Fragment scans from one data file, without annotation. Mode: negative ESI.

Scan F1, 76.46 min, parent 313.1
{"peak_list": [[270.1, 3], [283.2, 3], [285.1, 5], [295.2, 4], [298.1, 100]]}

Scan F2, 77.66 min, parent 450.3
{"peak_list": [[196.1, 3], [214.0, 1], [253.2, 100], [254.2, 17], [283.3, 3]]}

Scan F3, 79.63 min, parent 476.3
{"peak_list": [[214.1, 2], [279.3, 100]]}

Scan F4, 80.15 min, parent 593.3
{"peak_list": [[223.0, 26], [241.1, 61], [259.0, 3], [277.2, 33], [278.2, 6], [315.1, 100], [316.1, 9], [333.1, 9], [413.3, 2], [473.2, 4]]}

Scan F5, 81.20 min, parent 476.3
{"peak_list": [[196.0, 2], [279.3, 100]]}

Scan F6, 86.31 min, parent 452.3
{"peak_list": [[196.0, 2], [214.0, 1], [255.2, 100], [256.3, 17]]}

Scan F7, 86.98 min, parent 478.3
{"peak_list": [[214.1, 1], [281.3, 100]]}

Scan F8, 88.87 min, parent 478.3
{"peak_list": [[196.1, 2], [214.1, 1], [281.3, 100]]}

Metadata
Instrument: LTQ-FT
